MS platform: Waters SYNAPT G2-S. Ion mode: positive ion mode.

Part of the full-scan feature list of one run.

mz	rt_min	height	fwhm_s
904.693	3.80	2.0e4	130
948.719	3.80	1.9e4	127
1036.771	3.80	1.8e4	125
1080.798	3.80	1.8e4	108
816.641	3.80	1.6e4	139
1124.825	3.80	1.5e4	128
1168.850	3.80	1.4e4	119
535.400	3.80	1.2e4	370
734.019	3.80	1.0e4	309
814.074	3.80	9.0e3	163
593.943	3.85	4.3e4	160
747.533	3.85	3.7e4	151
579.426	3.85	2.0e4	396
992.744	3.85	1.9e4	125
860.665	3.85	1.7e4	142
728.588	3.85	1.0e4	122
540.902	3.85	8.6e3	156
505.890	3.85	7.7e3	156
920.688	3.85	6.7e3	191
659.481	3.93	8.2e4	169
571.428	3.93	4.9e4	157
645.466	3.93	2.7e4	437
527.401	3.93	2.5e4	152
127.148	3.93	1.7e4	136
557.413	3.93	1.6e4	296
275.164	3.93	1.3e4	148
419.315	3.98	1.5e4	165
813.573	3.98	1.0e4	151
681.996	4.03	5.2e4	163
769.546	4.03	2.3e4	157
505.388	4.03	1.4e4	159
684.561	4.03	7.7e3	134
817.643	4.03	7.3e3	130
584.928	4.03	7.1e3	133
413.266	4.08	1.0e5	437
441.298	4.08	8.9e4	367
772.613	4.13	1.2e4	130
518.889	4.13	9.2e3	168
457.271	4.18	5.4e4	376
442.300	4.41	2.6e4	367
217.018	4.51	2.1e4	390
429.240	4.56	5.3e4	457
455.313	4.56	1.9e4	353
471.287	4.72	1.2e4	350
469.329	5.05	1.2e4	244
485.302	5.38	8.5e3	324
569.363	5.48	3.7e5	12
553.390	5.48	3.3e5	12
494.565	6.44	6.7e3	87
640.587	7.51	1.2e4	87
666.602	7.89	1.7e4	87
522.597	8.47	5.8e4	75
553.332	9.44	1.5e4	20
515.413	9.49	8.7e6	12
537.394	9.49	4.6e6	15
553.368	9.49	3.6e6	15
329.215	9.49	9.8e5	12
143.017	9.49	3.4e5	12
532.439	9.49	1.3e5	15
347.225	9.49	9.8e4	12
668.618	9.54	1.9e4	72
663.454	9.64	3.5e5	17
701.410	9.64	8.7e4	17
685.435	9.64	6.1e4	17
551.329	9.64	4.9e4	17
607.391	9.64	4.8e4	17
736.542	9.64	1.1e4	17
680.482	9.64	8.2e3	17
495.266	9.72	3.7e4	14
707.491	9.72	1.3e4	17
537.536	9.72	8.5e3	84
551.409	10.94	9.6e3	15
567.384	10.94	8.5e3	18
569.367	11.04	2.2e4	14
585.342	11.04	1.8e4	14
684.203	11.04	1.2e4	72
550.628	11.09	4.9e5	61
335.125	11.22	1.1e4	289
605.454	11.85	8.9e3	90
565.425	12.54	9.3e3	14
587.548	13.35	1.7e4	131
566.569	13.40	1.3e4	64
755.535	13.45	1.0e4	367
619.471	13.45	7.3e3	119
569.433	13.45	6.9e3	99
430.389	13.50	1.7e4	338
791.560	13.50	1.6e4	41
770.549	13.50	9.7e3	44
964.713	13.50	7.0e3	41
703.507	13.58	6.4e4	32
1124.825	13.58	1.8e4	29
1168.851	13.58	1.6e4	29
657.485	13.58	1.2e4	162
638.972	13.58	7.7e3	26
948.719	13.63	2.1e4	26
992.746	13.63	2.0e4	26
1080.800	13.63	1.9e4	26
1036.772	13.63	1.9e4	29
904.693	13.63	1.9e4	32
860.666	13.63	1.8e4	32
